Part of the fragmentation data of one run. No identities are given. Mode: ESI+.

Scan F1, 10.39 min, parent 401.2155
n|m/z (Th)|relative abundance
1|116.970|25
2|118.969|14
3|136.972|13
4|147.115|20
5|161.094|15
6|248.066|15
7|250.070|16
8|264.098|16
9|339.988|14
10|344.658|22
11|345.172|19
12|345.661|15
13|346.159|24
14|352.676|100
15|353.182|24
16|353.679|91
17|354.177|14
18|354.675|22

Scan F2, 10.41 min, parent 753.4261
n|m/z (Th)|relative abundance
1|105.068|17
2|115.964|22
3|117.951|16
4|135.119|19
5|161.130|21
6|270.053|13
7|302.082|15
8|420.298|18
9|453.079|20
10|551.303|19
11|551.346|13
12|647.420|15
13|648.296|13
14|685.434|100
15|685.709|12
16|686.436|35
17|687.439|13
18|694.542|16

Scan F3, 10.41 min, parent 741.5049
n|m/z (Th)|relative abundance
1|121.103|18
2|169.062|9
3|191.897|8
4|219.172|14
5|251.173|9
6|319.192|10
7|420.346|7
8|433.274|7
9|433.303|7
10|449.196|7
11|490.280|8
12|519.060|7
13|685.432|25
14|685.737|10
15|686.429|11
16|739.440|8
17|739.626|10
18|741.512|100

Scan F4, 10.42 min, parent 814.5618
n|m/z (Th)|relative abundance
1|122.998|45
2|149.116|37
3|151.091|100
4|152.086|36
5|154.069|40
6|157.019|55
7|214.158|48
8|299.073|44
9|376.306|47
10|379.137|42
11|575.497|63
12|619.421|42
13|729.942|36
14|733.977|61
15|745.527|43
16|810.492|38
17|811.608|59
18|812.602|43

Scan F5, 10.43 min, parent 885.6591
n|m/z (Th)|relative abundance
1|139.072|16
2|217.109|36
3|219.130|21
4|222.166|24
5|231.144|18
6|279.230|20
7|359.120|21
8|381.219|33
9|432.309|17
10|485.265|22
11|553.515|17
12|590.270|25
13|593.274|33
14|609.299|22
15|685.415|15
16|720.380|19
17|865.737|18
18|885.661|100

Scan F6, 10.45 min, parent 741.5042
n|m/z (Th)|relative abundance
1|169.063|4
2|169.085|4
3|209.022|6
4|219.068|6
5|378.295|5
6|383.027|4
7|400.971|7
8|438.267|5
9|465.360|4
10|543.368|5
11|594.122|4
12|601.509|5
13|615.392|7
14|656.991|6
15|678.587|4
16|685.435|14
17|739.432|6
18|741.503|100

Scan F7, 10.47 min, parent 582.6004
n|m/z (Th)|relative abundance
1|119.957|14
2|142.942|11
3|159.086|11
4|181.163|13
5|202.965|12
6|212.910|8
7|281.265|13
8|281.304|23
9|282.278|100
10|283.282|33
11|299.310|48
12|301.208|10
13|327.331|9
14|445.324|7
15|537.540|8
16|558.009|20
17|579.213|8
18|580.480|8

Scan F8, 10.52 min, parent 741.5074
n|m/z (Th)|relative abundance
1|115.071|2
2|201.090|2
3|226.951|3
4|309.277|2
5|342.166|2
6|350.150|3
7|375.139|2
8|391.237|3
9|391.280|7
10|392.285|5
11|431.298|2
12|660.329|2
13|667.234|2
14|686.499|3
15|710.312|3
16|738.510|2
17|738.836|3
18|741.505|100

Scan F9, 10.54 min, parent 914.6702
n|m/z (Th)|relative abundance
1|309.097|15
2|310.109|18
3|333.164|18
4|414.048|13
5|548.309|11
6|557.225|18
7|566.382|13
8|575.506|24
9|577.372|14
10|637.220|17
11|687.454|28
12|802.506|26
13|829.948|14
14|855.212|16
15|877.865|13
16|912.611|17
17|912.649|17
18|914.664|100

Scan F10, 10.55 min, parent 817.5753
n|m/z (Th)|relative abundance
1|133.100|13
2|268.101|19
3|354.376|14
4|436.312|12
5|487.273|11
6|562.908|14
7|602.915|15
8|615.497|14
9|616.500|12
10|653.249|11
11|707.470|27
12|749.246|11
13|759.629|15
14|776.447|11
15|813.311|17
16|813.982|14
17|815.063|14
18|817.574|100

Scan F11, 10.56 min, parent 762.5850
n|m/z (Th)|relative abundance
1|101.070|23
2|102.073|13
3|195.098|18
4|334.186|14
5|335.211|13
6|336.219|13
7|366.966|14
8|382.222|18
9|409.096|13
10|448.329|17
11|477.333|12
12|492.339|19
13|505.390|13
14|606.462|21
15|606.487|22
16|607.477|22
17|650.484|14
18|762.587|100

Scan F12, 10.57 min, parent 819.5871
n|m/z (Th)|relative abundance
1|119.958|10
2|263.070|12
3|306.126|12
4|351.967|19
5|391.281|24
6|393.235|10
7|423.357|11
8|487.008|13
9|633.398|10
10|662.528|17
11|687.452|9
12|705.450|17
13|705.501|11
14|707.456|16
15|726.467|11
16|817.494|11
17|817.593|67
18|819.588|100

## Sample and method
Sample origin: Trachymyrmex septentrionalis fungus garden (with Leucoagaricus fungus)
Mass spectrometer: maXis
Health: healthy
Material: fungus garden
Latitude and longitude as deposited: 30.48 N, 84.38 W
Setting: Florida (colony collection site)
Extract: dichloromethane-methanol 2:1
Method: UPLC C18 reversed phase, maXis Q-TOF, ESI positive
Title: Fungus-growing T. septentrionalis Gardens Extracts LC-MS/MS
